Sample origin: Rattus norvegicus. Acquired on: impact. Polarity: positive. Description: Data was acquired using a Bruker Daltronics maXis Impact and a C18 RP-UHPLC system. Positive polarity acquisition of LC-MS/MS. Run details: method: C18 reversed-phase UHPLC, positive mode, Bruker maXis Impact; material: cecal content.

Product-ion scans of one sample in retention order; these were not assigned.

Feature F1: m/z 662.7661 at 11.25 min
115.0710 : 3, 117.0865 : 3, 175.1278 : 4, 233.1673 : 4, 375.2270 : 4, 389.2395 : 4, 402.2481 : 5, 409.2563 : 4, 431.2671 : 3, 433.2667 : 5, 438.2761 : 3, 438.7753 : 3, 447.2804 : 4, 460.2872 : 3, 491.3019 : 4, 496.3105 : 4, 505.3207 : 4, 549.3453 : 3, 563.3591 : 5, 607.3883 : 3, 621.3984 : 5, 662.7634 : 100

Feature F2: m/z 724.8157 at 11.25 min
99.0767 : 13, 117.0870 : 25, 157.1175 : 13, 175.1286 : 22, 419.2511 : 15, 424.2625 : 17, 433.2643 : 12, 447.2763 : 12, 453.2792 : 15, 477.2917 : 16, 569.3569 : 13, 593.3685 : 13, 607.3799 : 14, 651.4067 : 15, 677.4386 : 25, 677.7745 : 18, 678.1063 : 13, 721.4603 : 59, 721.7975 : 100, 722.1295 : 64, 722.4672 : 43, 722.8027 : 14

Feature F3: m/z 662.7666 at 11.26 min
117.0884 : 6, 175.1291 : 4, 313.1905 : 3, 373.2280 : 3, 375.2241 : 3, 389.2401 : 5, 402.2491 : 3, 409.2547 : 3, 431.2691 : 4, 433.2641 : 4, 438.2780 : 3, 447.2808 : 7, 460.2885 : 3, 467.2977 : 3, 489.3118 : 4, 491.3087 : 3, 505.3185 : 5, 549.3461 : 3, 563.3580 : 5, 607.3901 : 5, 621.4022 : 4, 662.7662 : 100

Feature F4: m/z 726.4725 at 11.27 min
117.0884 : 4, 157.1187 : 3, 175.1288 : 3, 233.1681 : 3, 361.2101 : 3, 375.2261 : 2, 395.2420 : 3, 417.2582 : 2, 419.2487 : 4, 431.2720 : 3, 439.2659 : 3, 446.2748 : 3, 447.2808 : 3, 453.2815 : 3, 468.2849 : 2, 475.2919 : 3, 477.2889 : 3, 677.4344 : 3, 677.7714 : 3, 679.4459 : 3, 709.4491 : 2, 726.4736 : 100

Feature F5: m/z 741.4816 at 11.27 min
115.0719 : 3, 117.0876 : 6, 133.0829 : 3, 157.1187 : 5, 175.1288 : 3, 233.1687 : 3, 380.2340 : 3, 389.2397 : 4, 432.2595 : 4, 438.2755 : 5, 447.2807 : 5, 461.2773 : 3, 490.2987 : 5, 491.3017 : 3, 496.3188 : 3, 505.3150 : 4, 519.3194 : 5, 563.3653 : 3, 621.3987 : 4, 679.4424 : 3, 737.4763 : 4, 741.4825 : 100

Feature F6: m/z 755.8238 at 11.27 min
87.0417 : 3, 99.0776 : 3, 117.0880 : 5, 157.1188 : 4, 175.1289 : 5, 233.1699 : 3, 367.2097 : 3, 389.2396 : 3, 396.2308 : 3, 409.2558 : 3, 438.2814 : 4, 447.2813 : 5, 454.2725 : 4, 483.2934 : 3, 496.3196 : 3, 505.3209 : 4, 512.3123 : 3, 563.3587 : 3, 621.4024 : 4, 679.4424 : 3, 737.4796 : 3, 755.8233 : 100

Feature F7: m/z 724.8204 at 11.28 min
99.0777 : 29, 115.0715 : 22, 117.0886 : 37, 157.1194 : 22, 175.1279 : 25, 389.2398 : 22, 417.2531 : 21, 419.2540 : 22, 424.2662 : 21, 447.2818 : 32, 468.2874 : 22, 468.7901 : 20, 505.3239 : 26, 511.3186 : 26, 621.3989 : 21, 677.4367 : 27, 677.7722 : 21, 709.4572 : 21, 721.4664 : 68, 721.8001 : 100, 722.1363 : 58, 722.4670 : 32

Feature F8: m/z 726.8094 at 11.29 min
99.0777 : 4, 117.0879 : 5, 133.0828 : 4, 157.1187 : 3, 175.1272 : 4, 375.2268 : 3, 389.2409 : 5, 395.2442 : 4, 409.2574 : 4, 410.2491 : 4, 417.2509 : 3, 438.2765 : 3, 447.2862 : 4, 467.2939 : 3, 468.2907 : 4, 505.3204 : 4, 677.4409 : 4, 677.7811 : 3, 679.4425 : 4, 709.4546 : 3, 723.4653 : 3, 726.8101 : 100

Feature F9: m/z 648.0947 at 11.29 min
117.0884 : 4, 175.1272 : 4, 233.1693 : 3, 313.1949 : 3, 351.2175 : 3, 380.2365 : 4, 389.2406 : 6, 409.2541 : 4, 438.2775 : 4, 447.2822 : 7, 467.2998 : 5, 496.3160 : 3, 505.3253 : 4, 525.3348 : 3, 561.3487 : 3, 563.3641 : 4, 621.4062 : 6, 628.7507 : 6, 629.0858 : 4, 629.4194 : 4, 644.7651 : 3, 648.0922 : 100

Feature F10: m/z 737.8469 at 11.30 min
99.0777 : 46, 117.0880 : 100, 133.0835 : 50, 157.1190 : 49, 175.1280 : 60, 233.1707 : 53, 389.2409 : 57, 403.2398 : 52, 409.2587 : 53, 432.2605 : 50, 447.2820 : 66, 461.2823 : 50, 490.3054 : 56, 505.3230 : 67, 519.3199 : 58, 548.3441 : 52, 563.3593 : 53, 621.4026 : 55, 679.4479 : 67, 735.4735 : 88, 735.8058 : 59, 736.1442 : 71

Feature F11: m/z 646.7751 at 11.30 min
115.0723 : 15, 117.0879 : 29, 175.1294 : 23, 186.1188 : 16, 331.1986 : 13, 371.2295 : 15, 380.2338 : 21, 389.2437 : 29, 409.2584 : 24, 438.2766 : 21, 447.2800 : 30, 467.3005 : 13, 467.7986 : 14, 496.3190 : 18, 505.3249 : 20, 563.3633 : 22, 621.3992 : 31, 622.4069 : 14, 643.4240 : 71, 643.7567 : 100, 644.0878 : 50, 644.4224 : 25

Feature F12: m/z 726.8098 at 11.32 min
99.0779 : 4, 117.0884 : 8, 157.0998 : 3, 157.1207 : 4, 175.1295 : 3, 380.2369 : 3, 409.2562 : 4, 410.2457 : 4, 424.2644 : 3, 438.2771 : 4, 439.2683 : 5, 447.2824 : 5, 468.2904 : 6, 497.3100 : 6, 505.3191 : 3, 555.3491 : 3, 563.3624 : 3, 621.4021 : 4, 679.4462 : 4, 681.4244 : 4, 723.4695 : 4, 726.8105 : 100

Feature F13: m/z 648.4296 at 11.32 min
117.0877 : 7, 175.1286 : 5, 313.1929 : 3, 331.2039 : 3, 351.2169 : 3, 371.2318 : 3, 380.2396 : 4, 389.2443 : 6, 409.2553 : 5, 409.7596 : 4, 438.2789 : 5, 447.2831 : 9, 467.2993 : 5, 496.3177 : 3, 505.3240 : 8, 525.3376 : 3, 525.8417 : 3, 563.3651 : 5, 621.4047 : 7, 622.4034 : 4, 629.0820 : 3, 648.4277 : 100

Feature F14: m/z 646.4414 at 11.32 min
115.0724 : 25, 117.0880 : 47, 157.1171 : 31, 175.1296 : 38, 313.1938 : 26, 371.2337 : 27, 380.2371 : 56, 389.2444 : 73, 409.2574 : 34, 438.2773 : 70, 438.7797 : 27, 447.2837 : 76, 467.3022 : 36, 467.8006 : 29, 496.3180 : 35, 505.3239 : 62, 563.3646 : 55, 621.4053 : 57, 643.4214 : 100, 643.7567 : 81, 644.0924 : 66, 644.4244 : 40

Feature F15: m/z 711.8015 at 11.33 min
99.0780 : 3, 115.0732 : 2, 117.0885 : 4, 175.1288 : 3, 347.1960 : 3, 389.2385 : 3, 405.2350 : 3, 409.2598 : 3, 417.2564 : 3, 433.2664 : 3, 447.2836 : 4, 453.2834 : 3, 463.2770 : 3, 505.3239 : 3, 533.3369 : 3, 563.3613 : 3, 621.4075 : 3, 663.0992 : 3, 665.4287 : 3, 679.4449 : 3, 692.4504 : 2, 711.8018 : 100

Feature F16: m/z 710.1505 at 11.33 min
115.0714 : 16, 117.0880 : 45, 157.1165 : 17, 175.1293 : 36, 389.2436 : 21, 417.2568 : 19, 424.2613 : 18, 438.2814 : 17, 447.2823 : 32, 460.2908 : 18, 463.2772 : 19, 475.2981 : 26, 504.3167 : 18, 563.3660 : 16, 621.4049 : 22, 663.0984 : 17, 679.4485 : 19, 695.4399 : 22, 706.7948 : 70, 707.1273 : 100, 707.4578 : 75, 707.8008 : 39

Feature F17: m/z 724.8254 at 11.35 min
99.0779 : 74, 117.0888 : 100, 157.1176 : 50, 175.1292 : 97, 233.1710 : 52, 389.2430 : 74, 391.2202 : 51, 410.2486 : 55, 438.2798 : 60, 439.2688 : 61, 447.2808 : 73, 449.2616 : 48, 467.2950 : 48, 468.2916 : 61, 497.3119 : 61, 505.3217 : 57, 507.2954 : 49, 563.3635 : 49, 621.4047 : 56, 679.4435 : 76, 721.4713 : 54, 721.8080 : 55

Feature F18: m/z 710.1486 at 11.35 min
115.0712 : 30, 117.0886 : 74, 157.1190 : 27, 175.1281 : 38, 233.1691 : 37, 347.1988 : 31, 389.2424 : 40, 405.2382 : 30, 409.2595 : 31, 417.2556 : 32, 446.2760 : 31, 447.2845 : 36, 453.2823 : 28, 475.2950 : 25, 504.3178 : 33, 621.4051 : 30, 663.1034 : 26, 679.4441 : 39, 695.4370 : 27, 706.7943 : 59, 707.1288 : 100, 707.4588 : 52

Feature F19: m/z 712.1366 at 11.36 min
99.0783 : 4, 117.0873 : 4, 157.1199 : 4, 380.2354 : 4, 389.2439 : 4, 405.2359 : 3, 417.2549 : 4, 424.2608 : 4, 446.2734 : 4, 447.2809 : 5, 453.2823 : 3, 460.2900 : 4, 467.3017 : 4, 475.2970 : 5, 504.3193 : 5, 504.8208 : 4, 505.3232 : 4, 563.3621 : 5, 621.4052 : 4, 663.1061 : 3, 679.4498 : 4, 712.1359 : 100

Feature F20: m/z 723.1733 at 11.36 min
99.0784 : 52, 117.0886 : 85, 157.1188 : 78, 175.1288 : 72, 380.2348 : 58, 381.2286 : 60, 389.2403 : 56, 410.2490 : 82, 438.2758 : 74, 439.2693 : 99, 447.2788 : 87, 467.2954 : 63, 468.2906 : 70, 497.3111 : 74, 505.3242 : 84, 563.3657 : 77, 621.4066 : 100, 679.4438 : 81, 681.4288 : 55, 720.7999 : 54, 721.1245 : 55, 721.4700 : 80

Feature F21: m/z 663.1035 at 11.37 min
117.0883 : 4, 175.1293 : 2, 313.1920 : 2, 373.2317 : 2, 375.2291 : 2, 389.2416 : 3, 402.2515 : 2, 409.2588 : 3, 431.2687 : 2, 433.2665 : 4, 438.2749 : 2, 447.2848 : 4, 460.2915 : 2, 467.2992 : 2, 489.3100 : 3, 491.3067 : 3, 505.3217 : 4, 549.3501 : 2, 563.3656 : 3, 607.3909 : 3, 621.4027 : 3, 663.1042 : 100

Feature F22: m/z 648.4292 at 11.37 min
117.0882 : 5, 175.1300 : 3, 313.1939 : 2, 351.2173 : 2, 371.2340 : 3, 380.2390 : 3, 389.2430 : 6, 409.2595 : 4, 409.7585 : 2, 438.2794 : 6, 438.7778 : 2, 447.2826 : 7, 467.3019 : 4, 467.8028 : 2, 496.3188 : 2, 496.8224 : 2, 505.3234 : 5, 525.3370 : 2, 563.3624 : 5, 621.4050 : 6, 622.4067 : 2, 648.4288 : 100

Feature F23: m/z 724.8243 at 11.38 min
99.0772 : 48, 117.0883 : 99, 157.1192 : 51, 175.1299 : 83, 186.1204 : 50, 380.2335 : 38, 389.2423 : 65, 391.2218 : 37, 409.2564 : 43, 410.2491 : 44, 438.2769 : 48, 439.2710 : 100, 447.2845 : 56, 449.2642 : 36, 468.2869 : 67, 497.3082 : 76, 505.3203 : 72, 563.3622 : 63, 621.4013 : 62, 623.3822 : 45, 679.4428 : 73, 681.4247 : 50

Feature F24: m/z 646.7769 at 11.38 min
117.0880 : 49, 175.1293 : 37, 186.1202 : 38, 313.1921 : 29, 331.2027 : 31, 380.2364 : 54, 389.2409 : 72, 409.2575 : 49, 409.7622 : 27, 438.2807 : 64, 438.7799 : 30, 447.2823 : 100, 467.2986 : 51, 467.8024 : 31, 496.3174 : 32, 496.8212 : 25, 505.3226 : 74, 525.3366 : 36, 563.3636 : 67, 564.3672 : 27, 621.4043 : 83, 643.7574 : 26

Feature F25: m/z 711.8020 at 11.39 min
117.0892 : 4, 175.1301 : 3, 388.2333 : 2, 389.2421 : 3, 402.2509 : 2, 405.2359 : 2, 409.2581 : 2, 417.2531 : 2, 438.2770 : 2, 446.2771 : 3, 447.2813 : 4, 453.2829 : 2, 467.2969 : 3, 475.2982 : 3, 504.3167 : 3, 505.3252 : 3, 533.3374 : 2, 563.3668 : 3, 621.4008 : 3, 679.4434 : 3, 695.4411 : 3, 711.8010 : 100

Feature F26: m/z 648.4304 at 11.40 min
117.0890 : 4, 175.1300 : 3, 186.1216 : 2, 313.1923 : 2, 331.2027 : 3, 371.2328 : 2, 380.2409 : 4, 389.2428 : 6, 409.2591 : 5, 409.7622 : 2, 438.2791 : 4, 438.7818 : 3, 447.2838 : 7, 467.3025 : 4, 467.8014 : 2, 496.3208 : 3, 505.3236 : 7, 525.3405 : 2, 563.3656 : 6, 621.4047 : 6, 622.4031 : 2, 648.4300 : 100

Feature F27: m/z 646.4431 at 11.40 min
117.0879 : 52, 175.1298 : 44, 233.1714 : 31, 313.1935 : 36, 331.2025 : 30, 351.2189 : 26, 371.2351 : 27, 380.2402 : 43, 389.2419 : 74, 409.2593 : 66, 438.2804 : 50, 438.7790 : 27, 447.2828 : 100, 467.2990 : 45, 467.8008 : 30, 496.3173 : 46, 505.3240 : 74, 525.3409 : 28, 554.3616 : 26, 563.3618 : 73, 621.4068 : 79, 622.4075 : 29

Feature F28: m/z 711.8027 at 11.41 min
117.0885 : 4, 175.1294 : 3, 359.2143 : 2, 380.2409 : 2, 388.2351 : 3, 389.2431 : 3, 405.2383 : 3, 417.2574 : 3, 438.2806 : 3, 446.2770 : 2, 447.2831 : 3, 467.2992 : 3, 475.2951 : 3, 504.3172 : 3, 505.3227 : 3, 533.3391 : 2, 562.3590 : 2, 563.3636 : 3, 621.4047 : 3, 679.4450 : 3, 695.4366 : 3, 711.8029 : 100

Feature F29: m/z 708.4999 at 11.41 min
117.0886 : 95, 175.1300 : 88, 233.1702 : 55, 380.2393 : 64, 388.2375 : 56, 389.2426 : 60, 409.2602 : 59, 417.2591 : 53, 438.2792 : 79, 446.2777 : 78, 446.7804 : 59, 447.2826 : 100, 463.2763 : 70, 475.2958 : 62, 504.3192 : 71, 505.3229 : 100, 533.3375 : 71, 563.3646 : 66, 621.4059 : 76, 679.4443 : 65, 695.4387 : 65, 706.7917 : 65

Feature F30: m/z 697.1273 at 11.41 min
117.0886 : 4, 175.1325 : 3, 233.1695 : 3, 361.2099 : 3, 380.2373 : 3, 389.2424 : 3, 395.2461 : 4, 409.2581 : 3, 419.2556 : 3, 424.2658 : 4, 447.2862 : 4, 453.2834 : 3, 467.2981 : 3, 477.2920 : 3, 482.3058 : 3, 496.3198 : 3, 505.3217 : 4, 511.3197 : 3, 540.3468 : 3, 563.3674 : 4, 593.3779 : 3, 697.1276 : 100

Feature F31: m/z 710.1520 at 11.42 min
99.0784 : 43, 117.0884 : 100, 157.1193 : 46, 175.1290 : 59, 388.2360 : 38, 389.2434 : 63, 405.2384 : 53, 409.2588 : 44, 417.2551 : 69, 438.2803 : 44, 446.2774 : 40, 447.2827 : 77, 463.2785 : 47, 467.2985 : 48, 475.2954 : 69, 504.3166 : 43, 505.3250 : 67, 533.3396 : 40, 563.3645 : 53, 621.4032 : 47, 679.4466 : 60, 695.4430 : 46

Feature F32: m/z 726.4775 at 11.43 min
99.0791 : 3, 117.0883 : 3, 175.1295 : 3, 389.2438 : 4, 409.2576 : 3, 410.2505 : 3, 438.2836 : 2, 439.2691 : 3, 439.7700 : 2, 447.2852 : 4, 468.2928 : 4, 497.3126 : 4, 505.3239 : 3, 507.3046 : 2, 525.3380 : 2, 526.3369 : 2, 563.3644 : 2, 621.4038 : 3, 623.3875 : 3, 679.4449 : 3, 681.4299 : 3, 726.4775 : 100

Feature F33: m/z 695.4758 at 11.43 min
117.0891 : 88, 157.1193 : 39, 175.1297 : 51, 389.2440 : 56, 395.2426 : 46, 409.2608 : 55, 419.2508 : 39, 424.2628 : 38, 438.2780 : 42, 447.2832 : 68, 453.2846 : 53, 477.2906 : 40, 482.3032 : 49, 505.3257 : 50, 563.3647 : 49, 593.3721 : 47, 621.4066 : 58, 679.4445 : 57, 692.1202 : 61, 692.4525 : 100, 692.7897 : 51, 693.1229 : 40

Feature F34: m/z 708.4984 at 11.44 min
117.0888 : 84, 175.1301 : 92, 388.2357 : 64, 389.2431 : 57, 405.2384 : 61, 409.2584 : 52, 417.2566 : 66, 438.2790 : 66, 446.2784 : 92, 447.2830 : 100, 463.2799 : 50, 467.3016 : 68, 475.2974 : 52, 475.7998 : 51, 496.3213 : 50, 504.3204 : 94, 505.3195 : 63, 533.3349 : 49, 563.3625 : 58, 621.4025 : 78, 679.4469 : 66, 695.4435 : 63

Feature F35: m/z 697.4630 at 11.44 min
99.0778 : 4, 117.0882 : 5, 175.1309 : 4, 361.2127 : 5, 366.2230 : 4, 389.2429 : 4, 395.2469 : 5, 409.2583 : 4, 419.2520 : 4, 424.2617 : 6, 447.2837 : 6, 453.2868 : 7, 467.2983 : 5, 477.2917 : 5, 482.3051 : 5, 505.3254 : 4, 511.3254 : 5, 535.3361 : 4, 621.4025 : 5, 651.4135 : 4, 679.4432 : 7, 697.4616 : 100

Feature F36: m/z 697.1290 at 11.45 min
117.0885 : 3, 175.1295 : 4, 361.2132 : 3, 380.2382 : 3, 389.2428 : 4, 395.2455 : 4, 409.2583 : 3, 419.2524 : 4, 424.2632 : 3, 447.2845 : 3, 453.2840 : 5, 477.2972 : 4, 482.3041 : 3, 496.3219 : 3, 505.3251 : 4, 511.3249 : 3, 535.3364 : 3, 563.3651 : 3, 621.4054 : 3, 651.4136 : 3, 679.4487 : 3, 697.1279 : 100

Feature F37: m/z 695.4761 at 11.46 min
99.0779 : 54, 117.0879 : 78, 175.1299 : 84, 233.1694 : 66, 361.2125 : 52, 389.2411 : 67, 419.2528 : 84, 424.2637 : 74, 438.2820 : 78, 447.2840 : 90, 453.2827 : 84, 467.3010 : 64, 477.2952 : 89, 482.3033 : 71, 496.3209 : 65, 505.3234 : 82, 563.3660 : 82, 593.3795 : 84, 621.4070 : 61, 651.4174 : 76, 679.4451 : 98, 692.4571 : 100

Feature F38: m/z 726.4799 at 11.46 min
99.0798 : 2, 117.0887 : 4, 175.1301 : 3, 389.2426 : 3, 391.2251 : 3, 409.2593 : 3, 410.2534 : 4, 438.2812 : 4, 439.2717 : 4, 447.2826 : 4, 449.2618 : 2, 468.2962 : 3, 496.3194 : 2, 505.3266 : 3, 525.3369 : 3, 526.3334 : 2, 563.3630 : 3, 621.3984 : 4, 623.3848 : 2, 679.4469 : 4, 681.4264 : 3, 726.4783 : 100

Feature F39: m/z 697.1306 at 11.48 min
117.0893 : 4, 175.1303 : 2, 366.2256 : 2, 389.2437 : 3, 395.2453 : 3, 409.2608 : 4, 419.2543 : 3, 424.2655 : 4, 438.2819 : 3, 447.2859 : 3, 453.2858 : 3, 467.3016 : 2, 477.2939 : 3, 482.3069 : 2, 505.3257 : 3, 511.3273 : 3, 563.3653 : 2, 593.3781 : 2, 621.4050 : 3, 651.4189 : 2, 679.4481 : 3, 697.1296 : 100

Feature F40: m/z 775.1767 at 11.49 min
87.0410 : 2, 99.0776 : 3, 115.0734 : 2, 117.0886 : 4, 157.1196 : 3, 175.1304 : 3, 186.1217 : 2, 389.2483 : 2, 438.2795 : 2, 453.2878 : 3, 460.2904 : 2, 489.3122 : 2, 490.3007 : 3, 491.3061 : 2, 505.3394 : 2, 548.3458 : 3, 563.3676 : 2, 570.3529 : 3, 726.1481 : 3, 726.4841 : 4, 726.8137 : 2, 775.1782 : 100

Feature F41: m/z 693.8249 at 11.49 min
117.0890 : 100, 175.1295 : 65, 233.1714 : 39, 361.2128 : 52, 380.2413 : 48, 389.2439 : 68, 395.2444 : 73, 409.2625 : 60, 419.2555 : 69, 424.2648 : 47, 438.2792 : 57, 447.2858 : 78, 453.2863 : 62, 467.2998 : 52, 477.2949 : 55, 482.3062 : 60, 505.3229 : 66, 511.3255 : 61, 563.3646 : 63, 621.4059 : 54, 651.4189 : 58, 679.4500 : 75

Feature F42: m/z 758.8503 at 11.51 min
99.0789 : 51, 115.0739 : 34, 117.0889 : 69, 157.1203 : 37, 175.1306 : 37, 177.1113 : 26, 233.1704 : 34, 389.2485 : 25, 391.2214 : 23, 446.2802 : 27, 447.2835 : 26, 463.2783 : 27, 505.3263 : 31, 563.3668 : 23, 711.4708 : 36, 711.8033 : 49, 712.1384 : 23, 753.4855 : 26, 755.4933 : 71, 755.8315 : 100, 756.1669 : 64, 756.5001 : 66

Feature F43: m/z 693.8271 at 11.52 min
117.0886 : 88, 175.1301 : 72, 233.1709 : 74, 366.2231 : 54, 389.2433 : 82, 395.2467 : 71, 409.2635 : 67, 419.2555 : 98, 424.2638 : 64, 438.2804 : 97, 447.2852 : 100, 453.2890 : 73, 467.3017 : 70, 482.3047 : 91, 505.3265 : 83, 511.3255 : 68, 535.3307 : 60, 563.3624 : 87, 593.3755 : 50, 621.4066 : 96, 651.4185 : 88, 679.4487 : 88

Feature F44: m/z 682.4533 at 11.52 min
117.0896 : 4, 175.1306 : 3, 373.2295 : 3, 402.2551 : 3, 409.2608 : 3, 431.2706 : 3, 433.2707 : 3, 438.2834 : 5, 447.2860 : 4, 467.3013 : 3, 489.3133 : 3, 491.3124 : 3, 505.3266 : 4, 549.3527 : 3, 563.3657 : 5, 621.4123 : 3, 662.7692 : 3, 665.4367 : 3, 678.9391 : 4, 679.4492 : 5, 680.4536 : 3, 682.4539 : 100

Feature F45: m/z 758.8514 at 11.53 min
99.0789 : 44, 115.0746 : 29, 117.0890 : 100, 157.1207 : 43, 175.1308 : 53, 233.1724 : 25, 389.2447 : 36, 395.2471 : 25, 409.2645 : 31, 446.2812 : 25, 447.2875 : 29, 453.2840 : 25, 467.3023 : 39, 468.2954 : 26, 475.2974 : 29, 505.3275 : 35, 665.4332 : 23, 711.8071 : 27, 755.4936 : 59, 755.8339 : 56, 756.1702 : 49, 756.5029 : 29

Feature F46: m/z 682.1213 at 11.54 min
117.0887 : 4, 175.1312 : 3, 373.2272 : 4, 380.2501 : 3, 389.2431 : 3, 409.2567 : 4, 431.2696 : 4, 433.2711 : 5, 438.2842 : 4, 447.2860 : 4, 460.2983 : 5, 460.7965 : 3, 489.3125 : 3, 491.3136 : 3, 496.3230 : 3, 549.3513 : 5, 563.3663 : 3, 607.3897 : 3, 665.4285 : 5, 678.6889 : 3, 679.4489 : 6, 682.1202 : 100

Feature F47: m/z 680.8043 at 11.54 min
117.0882 : 59, 175.1312 : 65, 373.2307 : 44, 375.2278 : 43, 389.2424 : 50, 433.2698 : 58, 438.2792 : 43, 447.2858 : 53, 460.2971 : 58, 489.3165 : 52, 491.3116 : 66, 505.3270 : 49, 563.3630 : 50, 607.3954 : 42, 621.4092 : 51, 665.4373 : 52, 677.4453 : 92, 677.7819 : 100, 678.1202 : 68, 678.4410 : 63, 678.6870 : 86, 678.9401 : 46

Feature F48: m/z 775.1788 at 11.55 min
87.0426 : 4, 99.0789 : 4, 115.0741 : 3, 117.0887 : 6, 157.1196 : 4, 175.1319 : 5, 177.1129 : 3, 351.2222 : 3, 396.2328 : 3, 425.2592 : 3, 438.2785 : 3, 447.2857 : 4, 454.2769 : 3, 496.3227 : 3, 512.3167 : 4, 541.3397 : 5, 563.3646 : 3, 570.3614 : 4, 621.4076 : 4, 679.4497 : 3, 737.4890 : 4, 775.1794 : 100

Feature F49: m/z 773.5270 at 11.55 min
99.0789 : 42, 115.0734 : 46, 117.0894 : 100, 157.1194 : 41, 173.0970 : 33, 175.1288 : 52, 186.1184 : 38, 233.1725 : 43, 305.1552 : 36, 380.2378 : 43, 389.2439 : 42, 425.2531 : 36, 447.2856 : 47, 467.3027 : 50, 505.3249 : 33, 512.3160 : 40, 595.3585 : 33, 621.4122 : 36, 679.4458 : 48, 723.4822 : 32, 770.1732 : 41, 770.5046 : 52

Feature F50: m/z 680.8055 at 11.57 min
117.0884 : 89, 175.1304 : 90, 233.1720 : 53, 389.2449 : 71, 409.2629 : 52, 431.2756 : 63, 433.2702 : 100, 447.2860 : 64, 460.2958 : 63, 467.3003 : 46, 489.3119 : 55, 491.3101 : 79, 496.3236 : 47, 505.3286 : 84, 549.3547 : 50, 563.3698 : 61, 607.3937 : 53, 621.4101 : 82, 665.4379 : 85, 677.7778 : 53, 678.4384 : 57, 678.6893 : 50

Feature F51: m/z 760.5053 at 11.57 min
87.0424 : 3, 99.0790 : 3, 117.0895 : 5, 175.1325 : 3, 389.2463 : 3, 403.2436 : 3, 409.2628 : 3, 410.2573 : 2, 432.2653 : 3, 433.2723 : 2, 438.2835 : 3, 447.2845 : 3, 461.2847 : 2, 490.3051 : 3, 496.3218 : 2, 505.3308 : 2, 519.3267 : 3, 563.3677 : 3, 621.4116 : 2, 679.4515 : 2, 737.4927 : 3, 760.5046 : 100

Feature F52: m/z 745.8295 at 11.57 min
87.0427 : 2, 115.0735 : 2, 117.0883 : 4, 175.1317 : 3, 389.2457 : 3, 395.2477 : 2, 409.2572 : 3, 447.2860 : 3, 453.2897 : 3, 468.2937 : 3, 505.3252 : 3, 533.3384 : 3, 535.3347 : 3, 549.3552 : 3, 555.3510 : 3, 621.4095 : 3, 651.4151 : 3, 696.7994 : 4, 697.1340 : 6, 697.4661 : 3, 723.4730 : 3, 745.8307 : 100

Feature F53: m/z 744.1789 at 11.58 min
99.0785 : 33, 115.0736 : 26, 117.0884 : 36, 175.1308 : 66, 186.1216 : 29, 233.1758 : 26, 389.2440 : 28, 395.2486 : 27, 409.2625 : 27, 433.2739 : 25, 439.2758 : 27, 446.2765 : 27, 497.3126 : 36, 679.4513 : 26, 696.7990 : 45, 697.1297 : 49, 737.4899 : 31, 739.4720 : 30, 740.8247 : 100, 741.1583 : 84, 741.4920 : 70, 741.8267 : 39

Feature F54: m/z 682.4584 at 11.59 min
117.0900 : 4, 175.1295 : 2, 373.2321 : 3, 375.2302 : 3, 380.2415 : 2, 389.2444 : 4, 402.2534 : 3, 409.2597 : 4, 431.2736 : 4, 433.2718 : 3, 438.2834 : 3, 447.2864 : 4, 460.2937 : 4, 467.3022 : 3, 491.3120 : 3, 505.3276 : 3, 563.3673 : 4, 607.3948 : 3, 621.4099 : 4, 665.4351 : 3, 679.4513 : 4, 682.4572 : 100

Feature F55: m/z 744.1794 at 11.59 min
99.0804 : 32, 115.0727 : 38, 117.0903 : 46, 157.1196 : 39, 175.1302 : 43, 233.1725 : 32, 417.2590 : 29, 424.2697 : 35, 447.2904 : 38, 467.2973 : 31, 497.3110 : 30, 505.3279 : 31, 621.4096 : 33, 651.4242 : 31, 679.4521 : 30, 696.8021 : 45, 697.4680 : 36, 740.4837 : 31, 740.8236 : 65, 741.1600 : 100, 741.4929 : 56, 741.8261 : 38

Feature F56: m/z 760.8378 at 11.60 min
99.0783 : 5, 117.0903 : 5, 157.1200 : 4, 175.1306 : 5, 403.2450 : 3, 409.2643 : 5, 432.2670 : 4, 432.7649 : 4, 433.2675 : 3, 438.2854 : 3, 447.2884 : 5, 467.3062 : 3, 468.2964 : 4, 490.3056 : 4, 497.3156 : 3, 505.3306 : 4, 519.3250 : 4, 548.3509 : 5, 607.3930 : 4, 679.4507 : 4, 737.4910 : 4, 760.8401 : 100

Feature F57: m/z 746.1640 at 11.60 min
117.0887 : 4, 157.1208 : 5, 175.1303 : 3, 380.2442 : 4, 389.2461 : 3, 419.2567 : 3, 438.2840 : 4, 439.2744 : 3, 447.2857 : 5, 460.2973 : 3, 468.2917 : 4, 497.3181 : 4, 505.3276 : 4, 511.3299 : 3, 526.3351 : 3, 563.3692 : 3, 584.3729 : 3, 679.4501 : 5, 697.1287 : 4, 737.4945 : 3, 739.4720 : 3, 746.1652 : 100

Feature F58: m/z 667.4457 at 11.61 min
115.0739 : 4, 117.0885 : 4, 226.9484 : 6, 313.1948 : 4, 331.2053 : 3, 351.2233 : 3, 380.2401 : 5, 389.2462 : 6, 409.2625 : 6, 409.7653 : 3, 438.2805 : 5, 447.2832 : 6, 467.3009 : 5, 496.3251 : 4, 503.3122 : 3, 505.3274 : 6, 563.3699 : 7, 621.4068 : 5, 648.0990 : 5, 648.4320 : 5, 663.7804 : 3, 667.4474 : 100

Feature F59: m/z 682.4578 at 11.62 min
117.0892 : 4, 175.1309 : 3, 375.2301 : 3, 380.2456 : 2, 389.2430 : 3, 402.2536 : 3, 409.2627 : 3, 431.2737 : 4, 433.2717 : 4, 438.2857 : 3, 447.2871 : 3, 460.2975 : 4, 467.3029 : 3, 489.3171 : 4, 491.3153 : 3, 505.3282 : 4, 549.3542 : 2, 607.3958 : 3, 621.4101 : 3, 665.4383 : 3, 679.4518 : 4, 682.4580 : 100

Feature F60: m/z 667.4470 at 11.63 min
117.0886 : 5, 157.1205 : 3, 175.1308 : 3, 226.9496 : 2, 313.1940 : 3, 331.2054 : 2, 351.2221 : 3, 380.2420 : 3, 389.2477 : 8, 409.2590 : 6, 409.7624 : 3, 438.2823 : 7, 447.2877 : 7, 467.3016 : 5, 496.3263 : 5, 505.3270 : 7, 525.3455 : 3, 563.3696 : 5, 621.4135 : 7, 622.4135 : 3, 648.1017 : 4, 667.4484 : 100
